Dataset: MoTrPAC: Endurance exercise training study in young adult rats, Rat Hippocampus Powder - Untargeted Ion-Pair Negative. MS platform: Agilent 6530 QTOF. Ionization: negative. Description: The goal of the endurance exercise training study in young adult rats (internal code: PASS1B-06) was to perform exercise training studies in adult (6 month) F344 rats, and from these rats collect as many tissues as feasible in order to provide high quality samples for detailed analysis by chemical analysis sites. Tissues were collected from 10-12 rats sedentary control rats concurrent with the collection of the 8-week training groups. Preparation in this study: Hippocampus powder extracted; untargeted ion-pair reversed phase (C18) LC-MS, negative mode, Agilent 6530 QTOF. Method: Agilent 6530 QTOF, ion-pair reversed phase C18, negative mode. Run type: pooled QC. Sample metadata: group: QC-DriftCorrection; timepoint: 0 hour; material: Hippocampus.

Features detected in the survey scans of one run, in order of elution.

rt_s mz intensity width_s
160 217.004 2.1e3 21
160 574.950 1.2e3 25
160 816.931 1.0e3 15
160 572.941 9.7e2 5
161 216.854 2.4e3 21
161 141.018 1.6e3 19
162 556.971 2.2e3 21
162 480.985 1.7e3 20
162 99.926 1.3e3 8
162 616.920 1.1e3 21
162 732.938 1.0e3 14
162 456.996 9.6e2 27
163 504.999 9.7e2 14
164 234.975 1.3e3 15
164 658.946 1.2e3 18
164 634.887 9.4e2 16
165 562.986 1.3e3 19
166 580.985 1.2e3 18
167 516.954 1.1e3 11
167 576.937 9.9e2 9
169 650.925 9.5e2 11
177 983.002 1.1e3 8
186 574.945 1.2e3 7
186 562.988 9.7e2 8
189 158.940 4.5e3 32
189 498.983 1.4e3 12
191 374.991 1.0e3 13
193 576.942 9.5e2 20
194 532.921 1.0e3 14
196 556.971 1.5e3 31
197 234.976 1.2e3 24
197 598.957 1.1e3 14
198 580.986 1.0e3 29
199 562.983 1.1e3 16
202 966.000 1.0e3 28
208 422.997 1.1e3 29
212 102.976 1.4e3 11
213 535.154 1.2e3 9
214 267.073 2.3e3 5
214 436.109 1.8e3 15
215 538.033 1.2e3 4
215 982.992 1.1e3 29
215 723.031 1.0e3 6
219 368.001 1.4e3 9
220 227.961 3.3e3 20
220 243.977 1.2e3 9
220 198.959 9.7e2 3
221 184.972 3.4e3 18
221 478.099 1.2e3 9
222 678.063 1.4e3 27
223 133.924 1.4e3 16
223 415.130 1.0e3 18
223 346.011 1.0e3 31
224 128.036 4.6e3 9
225 293.099 1.1e3 9
226 100.934 3.5e3 19
226 500.082 1.1e3 6
226 165.960 1.0e3 19
227 414.127 4.2e3 18
227 246.973 3.6e3 17
227 216.962 2.4e3 16
227 185.972 1.1e3 21
228 315.081 1.6e3 26
228 98.026 1.6e3 7
229 337.063 1.2e3 17
230 332.048 9.8e2 17
230 617.099 9.7e2 6
233 353.028 1.8e3 10
233 940.001 1.0e3 15
237 700.046 1.4e3 17
237 522.063 1.0e3 17
240 718.019 1.2e3 11
240 1079.941 1.1e3 21
241 515.045 1.6e3 10
242 537.026 9.7e2 20
243 909.036 9.4e2 12
245 429.137 1.5e3 11
245 722.026 1.0e3 10
246 216.854 1.2e3 11
247 1038.935 9.9e2 20
248 158.939 3.5e3 6
248 199.851 1.3e3 5
254 415.122 1.3e3 6
254 698.215 1.0e3 8
254 592.122 9.9e2 5
254 586.107 9.6e2 7
256 320.987 2.1e3 11
256 318.987 1.4e3 7
256 1053.032 1.0e3 9
257 436.053 4.3e3 9
257 125.966 4.2e3 8
257 622.002 1.4e3 10
257 303.014 1.2e3 11
257 144.976 1.0e3 8
258 100.934 3.3e3 9
258 88.041 1.3e3 9
259 442.069 1.2e3 8
259 229.961 1.1e3 8
260 317.979 1.6e3 6
260 113.927 1.3e3 8
260 472.998 9.9e2 13
261 636.967 1.1e3 4
262 165.005 1.3e3 9
266 498.173 1.9e3 10
268 365.136 1.8e3 10
272 214.953 9.9e2 12
274 1038.934 1.0e3 53
275 216.854 1.4e3 15
277 982.997 1.3e3 55
278 159.941 1.2e3 12
279 199.851 2.0e3 14
279 117.930 9.5e2 40
280 509.123 1.1e3 6
281 141.017 1.8e3 7
281 118.926 1.8e3 28
282 1037.931 2.3e3 33
282 504.038 1.2e3 9
282 132.924 1.1e3 10
283 130.944 2.1e3 29
284 201.959 1.1e3 25
286 652.178 1.5e3 15
287 620.137 1.2e3 16
288 1080.943 1.1e3 17
291 627.017 1.5e3 14
291 634.154 1.4e3 15
291 603.042 1.2e3 12
291 660.053 1.2e3 13
292 645.089 1.9e3 13
292 997.189 1.7e3 11
292 601.040 1.3e3 13
293 975.208 2.3e3 11
294 428.027 3.7e3 15
294 569.102 3.4e3 14
296 132.925 1.1e3 6
296 982.991 1.0e3 17
299 529.924 1.2e3 22
304 102.976 2.6e3 25
305 132.922 1.1e3 8
307 217.004 1.3e3 37
309 134.895 1.3e3 14
310 543.020 1.4e3 12
311 742.147 1.4e3 6
311 913.095 1.2e3 10
312 891.113 2.4e3 9
312 558.990 1.0e3 18
313 544.980 1.8e3 16
313 467.035 1.4e3 14
314 557.986 1.1e3 14
318 429.950 9.6e2 10
321 333.059 1.5e3 7
322 1051.946 1.4e3 16
324 135.030 2.0e3 8
324 1079.941 1.4e3 28
327 241.012 1.2e3 11
329 1080.941 9.5e2 18
330 595.936 1.9e3 4
330 611.920 9.8e2 7
331 435.959 2.8e3 9
331 417.948 1.7e3 10
331 469.035 1.5e3 6
331 517.974 1.3e3 6
331 447.959 1.3e3 6
332 547.084 3.6e3 5
332 499.967 2.1e3 6
332 792.937 9.5e2 6
333 465.065 2.5e3 5
333 599.993 1.3e3 4
333 471.052 9.7e2 8
334 449.070 3.8e3 6
334 628.882 1.8e3 5
334 696.969 1.2e3 7
335 347.026 1.0e3 8
336 189.004 1.7e3 16
336 794.955 1.1e3 10
336 826.896 1.0e3 10
336 447.016 1.0e3 9
337 596.944 2.5e3 12
337 630.897 1.4e3 7
337 828.921 1.2e3 5
337 830.924 1.1e3 10
337 632.911 1.1e3 8
338 373.038 1.0e3 7
338 796.971 9.4e2 9
339 142.999 1.6e3 13
339 422.928 1.6e3 13
339 895.980 1.1e3 8
340 648.200 1.9e3 7
340 723.975 1.3e3 7
341 266.090 3.9e3 8
341 59.014 1.5e3 11
341 647.136 1.1e3 10
341 584.101 9.5e2 6
342 129.020 3.5e3 7
342 738.201 2.8e3 7
342 99.009 2.1e3 12
342 115.004 1.8e3 7
342 112.988 1.6e3 8
342 462.033 1.6e3 10
342 401.953 1.2e3 13
343 380.030 4.3e3 10
